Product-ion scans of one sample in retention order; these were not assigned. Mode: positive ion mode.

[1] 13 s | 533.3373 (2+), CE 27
87.0435:16,88.0886:12,89.0593:84,94.4279:12,100.3294:13,117.1118:14,125.6179:13,133.0851:100,173.4963:67,173.5056:32,
177.1107:34,194.9165:14,199.1238:24,224.1614:14,431.7534:13,554.2804:13,836.8796:14

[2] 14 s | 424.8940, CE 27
90.9761:47,220.9331:100,247.8802:5,274.7919:5,288.9198:37,405.9199:5,406.0014:7

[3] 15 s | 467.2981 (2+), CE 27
88.0058:14,89.0593:80,105.7538:17,112.2680:15,113.9208:15,133.0852:100,170.0172:16,173.5000:46,177.1108:45,185.9337:13,
199.1246:14,216.9215:15,228.8767:14,293.4167:14,318.7112:16,356.1784:19,402.2752:14,434.0811:18,437.7417:14,887.1378:18

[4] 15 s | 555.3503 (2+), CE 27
77.0844:19,87.2416:21,89.0591:85,93.7122:21,112.0858:20,124.6416:21,133.0851:72,153.2288:18,173.4982:100,177.1106:49,
191.9109:20,203.6534:23,221.1358:29,407.0144:19,407.1522:24,695.8516:21,696.1595:21,714.5359:24,729.7102:25,736.4708:25,
974.5389:24

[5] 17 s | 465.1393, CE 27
91.0567:11,135.0015:6,148.8134:5,148.8233:8,148.8329:10,148.8430:17,148.8517:8,148.8616:7,149.0436:7,191.2374:6,
229.2653:7,260.2278:6,343.0141:6,344.0142:15,360.0260:18,361.0241:49,362.0237:100,432.0838:30,432.9434:7

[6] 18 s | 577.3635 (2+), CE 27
89.0591:100,100.5953:21,109.9669:26,118.0266:24,120.8033:27,125.6891:24,133.0850:66,173.5008:92,177.1106:41,199.1241:27,
208.8590:24,219.3335:21,245.2290:22,314.3828:26,330.5380:22,387.1137:25,415.3251:26,534.4125:23,788.6108:29

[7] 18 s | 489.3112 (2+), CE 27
80.0538:23,80.9474:21,89.0593:100,90.7305:16,90.9761:24,133.0853:91,155.0979:17,158.9629:28,173.5025:86,177.1109:53,
198.2423:15,216.9213:62,221.1370:27,226.9496:89,263.8922:14,309.4829:16,371.7944:14,587.4495:14,712.3101:16,807.8992:18,
863.3250:15,885.7425:17

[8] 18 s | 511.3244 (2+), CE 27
87.0435:20,89.0593:91,102.0667:33,102.7635:16,106.6543:17,124.0799:39,133.0851:100,150.6705:17,158.2836:16,173.4984:100,
177.1108:51,199.1248:21,221.1372:20,288.1635:19,324.0140:20,355.1406:16,435.1187:17,454.4178:17,475.0886:21,482.4223:17,
529.1873:16,620.9736:18

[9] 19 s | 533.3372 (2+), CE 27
87.3219:10,89.0592:49,96.7189:11,101.2581:9,102.0665:11,104.0541:9,130.0325:11,131.5778:11,133.0851:67,137.9444:10,
173.5013:100,177.1108:34,199.1238:24,221.1364:13,247.7140:11,392.7002:10,405.5028:12,617.2938:13,991.5541:13,1054.5553:13

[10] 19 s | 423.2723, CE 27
80.0537:31,82.9443:43,88.0780:23,89.0591:100,133.0851:80,148.8197:29,148.8292:49,148.8373:72,148.8481:74,148.8587:43,
148.8679:25,192.9650:25,232.8607:25

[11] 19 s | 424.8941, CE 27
90.9762:47,158.9515:4,203.9592:4,220.9331:100,240.7698:4,243.7310:4,288.9197:29,337.1309:4

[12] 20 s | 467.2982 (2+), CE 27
80.0539:20,80.8508:11,89.0593:98,102.0667:14,112.4177:12,117.4913:13,133.0851:81,143.0134:12,173.4991:100,177.1108:34,
212.0867:11,285.4104:13,315.8629:12,323.9583:12,326.2988:11,337.0636:13,364.0201:15,393.5385:14,405.8557:16,504.9469:13,
519.7291:12,683.7859:14

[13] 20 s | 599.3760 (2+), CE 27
89.0591:54,94.6503:18,104.4594:17,112.5581:18,126.4990:17,133.0851:48,146.1789:21,150.0389:21,167.0208:18,173.4979:100,
177.1108:38,204.4364:20,209.7307:21,215.3007:21,256.1280:20,299.9985:20,328.9128:19,410.5809:20,451.1744:19,465.0296:20,
800.0042:19,827.9478:20

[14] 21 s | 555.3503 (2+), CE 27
83.2542:19,88.8620:20,89.0591:85,94.9954:20,133.0853:100,148.8216:21,148.8324:36,148.8412:60,148.8508:42,148.8612:44,
173.5038:38,177.1111:46,200.0148:22,329.0656:22,344.0637:22,399.1667:19,541.7591:23,765.0232:21,785.2635:20,925.6801:28,
947.4065:21,984.3036:29

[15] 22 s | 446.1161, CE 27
89.0591:6,91.0569:30,149.0437:14,167.0543:18,168.0533:4,204.8487:4,225.0415:5,325.9843:7,341.0154:7,342.0155:24,
343.9952:7,359.0261:35,360.0263:100,430.0864:5

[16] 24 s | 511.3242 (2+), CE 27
83.3162:11,89.0591:91,101.0960:14,102.0666:27,115.8000:13,124.0798:22,133.0851:100,146.0925:14,155.0981:19,173.4967:28,
177.1108:48,199.1242:32,221.1033:15,270.0769:20,352.4395:16,385.4635:15,408.7357:14,528.2861:14,655.4539:15

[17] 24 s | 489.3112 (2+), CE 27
80.9475:16,89.0592:97,90.9760:22,109.8317:15,124.0799:20,133.0465:19,133.0850:77,155.0978:17,158.9629:25,173.4984:92,
175.6121:16,177.1110:42,189.3203:15,199.1242:34,201.0193:15,216.9210:100,221.1373:29,226.9505:82,233.8746:16,451.4370:18,
734.4744:16,796.3371:16

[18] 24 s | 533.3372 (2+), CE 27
80.0539:13,89.0592:58,120.1222:10,133.0850:41,141.7350:11,155.0980:14,160.9319:11,173.4997:100,177.1111:35,184.1286:11,
199.1241:18,221.1363:17,244.7825:11,246.1782:11,291.4523:12,315.3694:12,347.8453:11,396.8187:14,667.9750:12,731.4297:12,
828.1885:12,1021.2726:12

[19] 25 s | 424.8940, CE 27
89.0591:8,90.9761:62,139.9088:5,149.1068:5,167.9120:5,171.1601:5,175.9654:5,180.0747:5,220.9330:100,235.8587:5,
238.9430:6,252.8387:5,270.7794:5,288.9196:33,312.9461:6,405.7430:6

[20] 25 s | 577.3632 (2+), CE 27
80.4747:26,87.0435:22,89.0590:93,89.3793:22,107.2327:21,112.0688:22,133.0849:97,173.4980:100,175.0769:20,177.1108:48,
221.1370:25,256.3137:22,258.5494:22,331.7110:24,407.0070:29,513.3032:22,554.2047:26,584.6327:20,690.8657:25,694.8617:24,
1032.7252:24,1036.8840:23

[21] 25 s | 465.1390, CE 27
91.0567:15,93.0538:7,98.0180:6,148.8204:8,148.8308:10,148.8394:20,148.8487:11,148.8597:8,151.0405:6,167.0540:10,
220.1516:6,227.0553:8,342.0148:7,343.0138:11,344.0138:15,360.0266:23,361.0230:46,362.0230:100,432.0839:28

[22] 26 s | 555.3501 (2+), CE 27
89.0592:100,89.4672:17,91.9380:19,122.1262:18,133.0850:65,141.6232:19,149.6910:17,155.4650:17,157.2091:18,166.3229:18,
170.9331:19,173.4983:94,173.5075:31,177.1105:43,274.7691:19,277.6784:17,303.6220:20,335.0354:24,475.5500:17,657.4361:18,
796.0397:18,958.6632:17

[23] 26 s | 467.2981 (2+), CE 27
89.0593:89,97.7524:15,98.3784:17,133.0852:100,146.5405:19,167.7304:16,169.4947:17,173.4952:45,173.5048:58,174.7056:14,
177.1106:49,182.2033:14,259.8832:18,385.7967:18,549.1528:18,571.0341:18,578.5359:17,750.1968:18

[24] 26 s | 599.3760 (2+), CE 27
77.2012:31,86.7175:27,89.0592:60,89.6058:22,99.2945:25,108.0960:24,124.7271:22,128.4329:24,133.0855:79,133.6804:25,
144.2926:22,148.8338:40,148.8431:100,148.8537:56,148.8625:28,148.8717:21,173.4977:79,227.9963:23,291.2430:27,326.8971:32,
653.5535:30

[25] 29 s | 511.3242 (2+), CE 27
87.0435:32,89.0593:100,97.1993:18,102.0666:19,123.8147:15,133.0851:96,140.2872:17,155.0982:24,166.0415:16,173.5027:40,
177.1108:77,183.2893:16,199.1231:25,208.3376:17,221.1364:21,255.8412:16,289.7521:18,409.5330:17,540.0876:15,606.5429:19,
758.4929:18,896.6216:16

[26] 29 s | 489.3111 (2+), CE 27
77.3006:14,80.0539:18,80.9474:17,83.2723:17,89.0593:100,90.9761:24,124.0801:17,133.0851:98,158.9632:29,170.2666:17,
173.5033:68,177.1109:52,199.1233:16,216.9211:56,221.1366:18,226.9498:70,286.6715:15,329.0539:15,347.1036:17,392.9669:17,
406.5107:20,406.5416:16

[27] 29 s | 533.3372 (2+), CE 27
83.5721:14,83.8514:13,89.0592:82,104.3598:13,124.0798:14,133.0851:78,147.6290:14,164.1797:13,173.5005:100,177.1109:52,
185.8294:15,211.5441:14,221.1372:31,235.6945:14,237.1267:15,240.2372:13,303.8395:14,384.3405:14,569.4047:14,634.1108:15,
654.6329:13,680.1912:14

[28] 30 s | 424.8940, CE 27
90.9762:39,175.1511:5,220.9330:100,288.9198:28,394.7566:5,405.2065:5,405.4538:5

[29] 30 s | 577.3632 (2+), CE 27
76.3252:29,89.0590:100,93.4789:28,96.4271:28,117.4473:31,133.0849:75,138.8815:28,148.8163:34,148.8268:36,148.8369:72,
148.8473:77,148.8564:32,148.8666:43,173.4971:61,173.5051:50,177.1106:42,221.1371:28,256.7676:29,276.9341:29,288.9188:32,
439.5272:32,894.2175:29

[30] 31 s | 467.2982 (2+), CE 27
80.0537:15,89.0593:100,89.1369:14,98.5858:14,124.0800:16,127.3860:13,133.0851:73,168.4323:15,173.4998:51,177.1108:33,
180.5681:13,199.1229:20,221.1355:13,286.7839:14,300.2629:14,309.7113:14,440.6793:15,486.3241:14,511.8292:16,587.3712:16,
715.2875:14,725.1224:14

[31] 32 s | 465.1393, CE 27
91.0568:10,101.1066:7,149.0438:9,157.8875:5,185.9952:6,205.2603:6,212.0326:6,221.1383:5,224.9045:7,227.0387:5,
244.0780:9,263.1481:6,343.0147:9,344.0133:15,360.0257:29,361.0235:42,362.0236:100,432.0828:33

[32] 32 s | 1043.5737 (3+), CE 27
77.1181:18,83.2565:20,89.2024:21,122.8521:19,130.5146:18,138.4377:22,173.4973:100,175.4418:19,214.8452:19,260.7269:19,
403.5224:28,714.3739:20,721.8843:64,722.3815:25,1245.8574:22

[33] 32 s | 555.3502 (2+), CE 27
78.6954:18,89.0590:70,112.8778:19,133.0850:100,139.3695:21,148.8225:17,148.8319:33,148.8421:55,148.8516:27,148.8624:30,
148.9285:18,173.4973:56,177.1107:49,199.0426:26,199.1239:20,205.4343:21,254.9337:18,379.1193:54,625.2903:23,717.5438:21,
923.8890:24,1018.1653:18

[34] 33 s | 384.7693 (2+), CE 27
84.0802:5,102.0908:100,116.0699:5,123.1161:19,128.1064:4,137.0448:13,173.4948:5,173.5038:14,184.1680:6,187.1064:11,
202.1059:10,234.1762:14,284.1837:12,338.2050:7,384.7692:62,585.3701:46,586.3768:5

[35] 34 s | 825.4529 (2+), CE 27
91.1671:22,109.0857:19,124.4478:18,141.5956:17,150.9733:20,153.7925:19,160.3066:22,173.4951:73,173.5048:100,182.9911:18,
211.8728:18,270.1852:19,301.5445:21,304.8059:20,317.1715:18,405.9931:23,822.4666:66,825.4533:74,842.8985:22,966.9084:19

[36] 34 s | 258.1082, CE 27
86.0960:7,104.1065:100,124.9992:13,184.0722:11,258.1084:5

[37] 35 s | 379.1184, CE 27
83.0942:1,89.0592:1,99.0434:1,120.0797:1,126.9402:1,127.0380:2,137.1662:1,153.1646:1,206.2217:1,217.0668:6,
236.0987:1,237.1207:1,240.2363:1,244.0893:2,245.0922:1,264.0951:1,282.1037:5,306.1318:1,379.1184:100

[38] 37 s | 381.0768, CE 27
82.1000:15,83.9010:16,84.0802:33,86.0958:23,116.0699:14,120.0800:19,136.0609:50,139.1225:14,166.0330:13,259.0325:17,
281.1051:48,381.0777:100

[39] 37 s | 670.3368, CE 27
89.0589:7,120.0799:11,166.0852:23,169.0959:19,183.1096:7,186.1223:9,222.9867:21,229.1531:100,238.1168:19,256.1275:65,
298.1743:13,316.1854:33,349.7174:7,355.1588:9,371.1545:11,414.1939:10,424.1803:14,442.1902:29,484.2734:36,586.7393:7,
653.1490:7

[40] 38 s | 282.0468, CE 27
84.0802:4,110.0707:9,122.0704:5,123.0784:23,124.0816:6,124.0862:11,136.0609:7,150.0765:100

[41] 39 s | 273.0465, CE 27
156.0412:100

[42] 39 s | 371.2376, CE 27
118.0856:58,195.1116:7,254.1593:100

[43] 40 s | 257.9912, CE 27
86.0960:7,104.1065:100,124.9992:12,184.0722:11

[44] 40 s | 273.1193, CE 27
156.0412:100

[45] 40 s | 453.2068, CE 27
84.0802:2,86.0957:3,104.1060:4,113.0351:1,120.0799:2,153.9349:1,156.0404:2,191.9809:1,222.9863:2,223.1536:2,
225.0968:2,236.9908:4,241.9959:2,251.1479:2,265.9984:2,296.0639:4,352.2066:1,435.3295:4,453.2065:100

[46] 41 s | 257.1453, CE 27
84.0803:8,89.0593:4,100.0750:8,110.0708:12,121.0644:7,140.0674:100

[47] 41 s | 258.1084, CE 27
86.0960:7,104.1065:100,124.9991:12,184.0722:10,258.1084:4

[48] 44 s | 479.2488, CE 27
84.0800:2,86.0958:3,101.1065:3,104.1060:5,110.0704:2,116.0698:2,132.1006:3,184.0717:3,188.0692:2,200.9102:4,
222.0274:6,229.2585:2,257.9913:2,296.0636:6,335.1928:2,418.1327:2,479.2484:100

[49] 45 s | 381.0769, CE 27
84.0802:100,190.9215:42,207.0132:49,222.9863:97

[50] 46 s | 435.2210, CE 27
243.0861:22,244.0938:80,362.1324:6,377.1430:8,378.1507:100,379.1585:68

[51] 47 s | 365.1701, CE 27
81.0692:19,95.0484:19,109.0916:18,109.1004:23,119.0848:19,124.0204:18,130.0491:23,131.0845:21,133.9371:21,147.1158:27,
154.0469:18,259.1681:19,273.1831:41,365.1695:100

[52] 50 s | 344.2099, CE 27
81.0695:1,89.0590:1,93.0692:1,95.0847:1,97.0640:1,99.0798:1,107.0847:1,109.0642:1,121.1006:1,123.0794:1,
125.0949:1,127.0744:1,133.1003:1,149.0947:1,273.1832:1,291.1933:1,344.2096:100

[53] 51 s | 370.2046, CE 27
84.0801:42,105.0692:52,112.9219:37,130.1580:65,171.9266:40,184.7751:38,198.1477:46,214.8740:40,277.9989:43,278.2179:38,
292.1314:39,308.1947:37,343.1905:38,352.3187:100,370.2031:56

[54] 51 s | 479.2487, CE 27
89.0591:2,93.9711:1,175.9342:1,245.0860:1,324.9771:1,408.1384:2,410.7032:1,462.2218:4,479.2485:100

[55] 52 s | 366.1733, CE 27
141.1265:34,169.1212:100,223.1533:13,294.8521:11,366.1740:41

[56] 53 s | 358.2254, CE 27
184.0719:1,358.2253:100

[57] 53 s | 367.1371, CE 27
104.1064:35,184.0721:100,275.1987:8

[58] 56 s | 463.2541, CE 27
91.0569:14,132.1012:7,149.0439:10,167.0541:10,225.0413:5,341.0154:5,342.0162:16,343.9953:5,359.0258:31,360.0263:100,
430.0866:22,463.2538:46

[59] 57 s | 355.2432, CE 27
81.0694:1,83.0852:1,84.0804:1,95.0848:1,97.1007:1,111.0801:1,119.0485:1,127.0745:1,153.0901:1,200.0395:1,
355.2436:100

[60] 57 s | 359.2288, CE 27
121.1002:1,123.1160:1,123.9932:1,124.0894:1,174.1728:1,185.0754:1,229.9333:1,315.3510:1,323.2751:1,359.2286:100

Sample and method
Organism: Helicoverpa armigera
Acquired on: Thermo Fusion Tribrid Orbitrap
This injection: treatment: artificial diet (control); medium: artificial diet; material: whole larvae; time: early response (0.5-6 h); method: positive mode; chromatography: Reversed phase; ACQUITY UPLC HSS T3 (100 x 2.1mm,1.8um)
Study: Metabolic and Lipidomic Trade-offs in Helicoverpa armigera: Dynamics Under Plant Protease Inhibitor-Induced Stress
